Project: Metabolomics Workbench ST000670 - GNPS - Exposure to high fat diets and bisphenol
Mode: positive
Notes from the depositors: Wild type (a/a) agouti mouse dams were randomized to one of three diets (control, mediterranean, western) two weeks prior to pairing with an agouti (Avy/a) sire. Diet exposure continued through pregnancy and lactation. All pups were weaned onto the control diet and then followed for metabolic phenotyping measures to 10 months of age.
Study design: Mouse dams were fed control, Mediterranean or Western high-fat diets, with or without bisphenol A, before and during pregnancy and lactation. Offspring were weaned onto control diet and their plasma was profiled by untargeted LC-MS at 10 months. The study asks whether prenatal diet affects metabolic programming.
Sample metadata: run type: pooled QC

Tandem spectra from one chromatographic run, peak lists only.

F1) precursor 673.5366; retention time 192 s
mass | 315.228 | 327.219 | 328.196 | 329.241 | 339.247 | 341.237 | 345.231 | 359.246 | 367.283 | 383.246 | 389.261 | 401.264 | 599.409 | 599.467 | 607.494 | 613.497 | 614.183 | 619.332 | 619.493 | 631.508 | 667.515 | 673.532
rel. int. | 2 | 9 | 1 | 100 | 2 | 11 | 8 | 9 | 17 | 2 | 5 | 2 | 2 | 2 | 10 | 1 | 1 | 6 | 33 | 3 | 82 | 58

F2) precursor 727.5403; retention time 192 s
mass | 309.210 | 323.227 | 327.220 | 341.236 | 345.229 | 359.246 | 367.281 | 383.253 | 401.257 | 443.266 | 461.276 | 607.495 | 651.540 | 667.516 | 685.524 | 711.572 | 727.538
rel. int. | 2 | 1 | 6 | 5 | 4 | 2 | 80 | 5 | 1 | 21 | 1 | 9 | 3 | 100 | 2 | 5 | 9

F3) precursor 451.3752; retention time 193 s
mass | 59.065 | 147.132 | 152.076 | 356.213 | 363.280 | 369.289 | 374.219 | 379.222 | 389.259 | 391.270 | 413.266 | 429.245 | 429.322 | 439.196 | 439.316 | 451.374
rel. int. | 3 | 1 | 1 | 3 | 3 | 2 | 2 | 1 | 4 | 2 | 23 | 5 | 1 | 3 | 45 | 100

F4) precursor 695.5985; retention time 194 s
mass | 59.064 | 329.243 | 337.240 | 350.190 | 350.305 | 351.308 | 369.319 | 580.528 | 602.357 | 602.475 | 618.186 | 618.329 | 618.468 | 618.491 | 635.458 | 695.597
rel. int. | 1 | 1 | 1 | 2 | 5 | 81 | 1 | 1 | 22 | 1 | 5 | 100 | 4 | 2 | 4 | 22

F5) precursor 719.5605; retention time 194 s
mass | 184.073 | 329.241 | 350.221 | 350.305 | 351.308 | 351.397 | 413.268 | 559.285 | 580.537 | 602.353 | 618.328 | 618.499 | 635.451 | 659.283 | 695.354 | 695.394 | 695.464 | 695.509 | 695.598 | 719.560
rel. int. | 1 | 2 | 1 | 2 | 52 | 1 | 7 | 1 | 2 | 5 | 28 | 2 | 2 | 1 | 4 | 2 | 4 | 4 | 14 | 100

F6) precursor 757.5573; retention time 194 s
mass | 301.139 | 351.306 | 367.284 | 411.951 | 413.265 | 602.350 | 618.326 | 635.449 | 695.601 | 719.490 | 719.556 | 757.561
rel. int. | 2 | 2 | 3 | 2 | 100 | 2 | 4 | 1 | 3 | 1 | 58 | 15

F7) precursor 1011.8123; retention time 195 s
mass | 327.221 | 345.233 | 383.244 | 401.256 | 413.265 | 443.265 | 635.490 | 653.497 | 667.516 | 685.527 | 719.555 | 727.537 | 757.564 | 787.450 | 787.561 | 951.713 | 951.785 | 1011.805
rel. int. | 4 | 3 | 2 | 2 | 9 | 10 | 3 | 4 | 93 | 2 | 4 | 17 | 2 | 1 | 12 | 1 | 4 | 100

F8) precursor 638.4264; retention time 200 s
mass | 59.063 | 165.031 | 184.075 | 199.130 | 298.121 | 311.294 | 353.186 | 354.189 | 371.102 | 526.193 | 526.224 | 552.402 | 554.255 | 554.414 | 554.477 | 581.278 | 582.245 | 582.281 | 593.481 | 603.457 | 621.313 | 638.428
rel. int. | 24 | 4 | 4 | 3 | 3 | 3 | 10 | 7 | 6 | 5 | 4 | 6 | 10 | 44 | 24 | 5 | 5 | 24 | 5 | 3 | 6 | 100

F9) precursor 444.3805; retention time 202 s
mass | 59.063 | 121.068 | 184.072 | 199.075 | 228.194 | 244.188 | 328.223 | 342.239 | 360.244 | 381.365 | 399.253 | 399.351 | 409.371 | 426.271 | 427.323 | 427.381 | 431.179 | 431.243 | 431.261 | 431.344 | 431.385 | 444.378
rel. int. | 74 | 3 | 3 | 3 | 4 | 5 | 2 | 6 | 5 | 5 | 7 | 3 | 2 | 2 | 6 | 3 | 4 | 4 | 5 | 3 | 44 | 100

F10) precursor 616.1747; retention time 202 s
mass | 263.240 | 281.245 | 299.258 | 300.261 | 315.180 | 317.263 | 318.267 | 319.281 | 360.252 | 381.375 | 444.345 | 444.377 | 475.375 | 477.003 | 498.150 | 539.280 | 557.160 | 565.076 | 581.099 | 599.326 | 599.515 | 616.175
rel. int. | 1 | 3 | 2 | 1 | 1 | 1 | 2 | 1 | 1 | 1 | 3 | 11 | 1 | 1 | 1 | 1 | 15 | 1 | 2 | 1 | 3 | 100

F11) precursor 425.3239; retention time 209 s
mass | 71.085 | 89.061 | 133.090 | 270.997 | 316.990 | 331.208 | 341.277 | 343.271 | 385.334 | 385.353 | 386.329 | 403.238 | 425.321
rel. int. | 1 | 2 | 1 | 4 | 4 | 7 | 12 | 1 | 16 | 2 | 14 | 3 | 100

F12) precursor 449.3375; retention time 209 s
mass | 59.062 | 59.085 | 190.991 | 385.330 | 403.371 | 425.283 | 425.319 | 449.334
rel. int. | 100 | 2 | 1 | 2 | 3 | 5 | 34 | 42

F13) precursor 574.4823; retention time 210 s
mass | 95.088 | 121.103 | 195.133 | 243.210 | 277.213 | 279.231 | 373.306 | 425.323 | 425.347 | 437.325 | 449.339 | 449.381 | 473.361 | 475.375 | 487.369 | 493.444 | 501.386 | 521.428 | 539.443 | 556.437 | 557.453 | 574.476
rel. int. | 3 | 4 | 3 | 5 | 25 | 27 | 3 | 25 | 3 | 3 | 58 | 4 | 4 | 3 | 4 | 3 | 3 | 18 | 22 | 9 | 100 | 84

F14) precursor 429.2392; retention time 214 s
mass | 88.113 | 165.090 | 272.960 | 280.948 | 296.981 | 324.323 | 328.926 | 341.182 | 345.228 | 355.212 | 357.003 | 359.028 | 365.310 | 383.233 | 383.329 | 384.328 | 412.386 | 429.240
rel. int. | 2 | 17 | 1 | 1 | 1 | 2 | 1 | 1 | 1 | 1 | 1 | 10 | 1 | 3 | 97 | 2 | 5 | 100

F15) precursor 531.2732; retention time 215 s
mass | 117.073 | 119.086 | 129.054 | 133.065 | 135.079 | 235.147 | 243.101 | 251.048 | 263.126 | 307.117 | 307.153 | 363.172 | 397.199 | 411.184 | 419.230 | 429.246 | 475.295 | 492.322 | 492.372 | 492.403 | 529.578 | 531.272
rel. int. | 1 | 52 | 1 | 16 | 1 | 5 | 5 | 3 | 5 | 8 | 1 | 6 | 9 | 7 | 3 | 2 | 9 | 2 | 1 | 9 | 1 | 100

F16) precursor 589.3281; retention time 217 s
mass | 59.062 | 119.086 | 199.113 | 279.238 | 313.235 | 314.239 | 397.203 | 411.183 | 413.270 | 417.370 | 489.402 | 523.448 | 531.275 | 541.452 | 559.470 | 572.420 | 576.326 | 576.361 | 576.381 | 576.465 | 576.492 | 589.326
rel. int. | 36 | 4 | 4 | 11 | 6 | 9 | 9 | 6 | 62 | 5 | 5 | 9 | 96 | 5 | 57 | 6 | 57 | 6 | 4 | 25 | 28 | 100

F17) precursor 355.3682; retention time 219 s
mass | 59.049 | 59.058 | 149.058 | 165.070 | 199.069 | 203.148 | 310.308 | 315.256 | 324.321 | 332.157 | 332.198 | 332.222 | 332.252 | 332.292 | 338.227 | 338.313 | 338.341 | 355.366
rel. int. | 2 | 2 | 6 | 2 | 4 | 2 | 3 | 4 | 3 | 3 | 6 | 4 | 2 | 100 | 2 | 3 | 14 | 24

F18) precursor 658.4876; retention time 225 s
mass | 133.065 | 133.085 | 177.090 | 184.073 | 459.256 | 460.282 | 598.425 | 617.190 | 641.397 | 645.200 | 645.220 | 645.371 | 645.430 | 645.496 | 645.541 | 656.380 | 658.487
rel. int. | 3 | 1 | 31 | 7 | 5 | 1 | 2 | 1 | 1 | 1 | 1 | 1 | 2 | 25 | 1 | 1 | 100

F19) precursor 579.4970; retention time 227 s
mass | 147.116 | 175.107 | 177.126 | 215.150 | 217.155 | 226.180 | 243.174 | 271.200 | 279.239 | 312.295 | 365.319 | 365.341 | 383.331 | 401.208 | 401.341 | 401.381 | 421.365 | 431.388 | 523.200 | 543.471 | 561.485 | 579.494
rel. int. | 2 | 2 | 4 | 2 | 2 | 3 | 2 | 2 | 2 | 2 | 4 | 2 | 19 | 3 | 100 | 2 | 4 | 2 | 2 | 3 | 30 | 42

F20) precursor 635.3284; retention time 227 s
mass | 59.062 | 163.112 | 175.131 | 219.175 | 223.049 | 271.208 | 279.113 | 297.127 | 361.094 | 401.337 | 417.158 | 467.138 | 523.198 | 525.471 | 561.478 | 579.262 | 579.359 | 579.393 | 579.434 | 579.495 | 633.332 | 635.323
rel. int. | 3 | 4 | 2 | 8 | 3 | 5 | 4 | 2 | 4 | 7 | 2 | 11 | 17 | 2 | 8 | 31 | 2 | 3 | 20 | 17 | 2 | 100

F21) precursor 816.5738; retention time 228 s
mass | 184.072 | 185.078 | 716.485 | 778.540 | 780.552 | 796.544 | 798.559 | 813.955 | 814.556 | 816.571
rel. int. | 18 | 1 | 1 | 1 | 1 | 6 | 16 | 1 | 26 | 100

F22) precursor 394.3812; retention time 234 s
mass | 57.073 | 59.062 | 59.091 | 127.087 | 128.950 | 149.023 | 150.027 | 151.028 | 152.032 | 168.040 | 169.037 | 195.123 | 282.170 | 310.306 | 310.337 | 336.319 | 358.307 | 377.323 | 381.230 | 381.300 | 381.383 | 394.379
rel. int. | 3 | 100 | 2 | 2 | 2 | 9 | 12 | 16 | 6 | 4 | 2 | 8 | 3 | 7 | 2 | 2 | 3 | 8 | 2 | 15 | 27 | 22

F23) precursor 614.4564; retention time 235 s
mass | 119.083 | 133.064 | 133.086 | 177.091 | 184.072 | 224.178 | 279.228 | 281.249 | 299.263 | 317.266 | 415.231 | 489.053 | 547.356 | 551.500 | 563.074 | 563.089 | 564.363 | 564.436 | 579.101 | 579.488 | 597.510 | 614.462
rel. int. | 1 | 4 | 2 | 47 | 2 | 1 | 1 | 1 | 1 | 1 | 6 | 1 | 1 | 1 | 1 | 1 | 1 | 56 | 4 | 1 | 4 | 100

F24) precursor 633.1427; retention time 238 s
mass | 184.073 | 223.065 | 225.062 | 356.072 | 357.067 | 358.068 | 359.064 | 360.064 | 362.031 | 372.101 | 373.099 | 374.100 | 375.097 | 376.096 | 448.119 | 449.116 | 571.176 | 598.144 | 601.474 | 616.175 | 631.120 | 633.149
rel. int. | 12 | 1 | 1 | 1 | 2 | 3 | 2 | 1 | 1 | 1 | 2 | 3 | 3 | 2 | 1 | 1 | 2 | 1 | 1 | 5 | 1 | 100

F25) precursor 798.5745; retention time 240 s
mass | 113.133 | 149.023 | 167.033 | 184.073 | 261.148 | 279.159 | 350.341 | 391.284 | 780.551
rel. int. | 1 | 18 | 7 | 22 | 3 | 8 | 3 | 100 | 81

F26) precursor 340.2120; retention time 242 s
mass | 59.051 | 69.072 | 128.052 | 160.024 | 162.040 | 311.337 | 312.184 | 312.325 | 340.211
rel. int. | 2 | 1 | 26 | 3 | 4 | 2 | 2 | 100 | 60

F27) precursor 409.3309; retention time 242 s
mass | 71.087 | 113.133 | 121.029 | 149.023 | 150.027 | 167.034 | 168.036 | 262.151 | 279.159 | 280.161 | 391.281 | 392.286 | 409.328
rel. int. | 1 | 1 | 2 | 100 | 14 | 8 | 3 | 1 | 2 | 4 | 3 | 20 | 8

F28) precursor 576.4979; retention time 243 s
mass | 119.085 | 137.131 | 173.131 | 191.141 | 209.154 | 223.167 | 243.208 | 261.220 | 279.231 | 375.330 | 389.346 | 411.330 | 415.312 | 430.389 | 478.196 | 478.349 | 478.389 | 523.453 | 531.277 | 541.460 | 559.469 | 576.494
rel. int. | 4 | 3 | 3 | 3 | 4 | 2 | 2 | 4 | 61 | 3 | 2 | 4 | 4 | 6 | 4 | 7 | 64 | 7 | 2 | 12 | 100 | 61

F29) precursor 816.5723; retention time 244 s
mass | 184.072 | 185.077 | 301.140 | 413.265 | 676.450 | 716.483 | 757.430 | 798.561 | 803.539 | 813.960 | 816.569
rel. int. | 17 | 1 | 2 | 85 | 1 | 2 | 1 | 6 | 20 | 1 | 100

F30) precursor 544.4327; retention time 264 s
mass | 116.069 | 137.097 | 154.119 | 165.091 | 167.174 | 179.107 | 184.072 | 196.164 | 205.120 | 238.218 | 326.337 | 333.180 | 339.020 | 350.179 | 350.208 | 350.341 | 355.290 | 429.352 | 429.372 | 527.338 | 544.436
rel. int. | 10 | 1 | 3 | 47 | 1 | 1 | 1 | 1 | 2 | 2 | 13 | 2 | 2 | 1 | 2 | 100 | 1 | 1 | 7 | 3 | 76
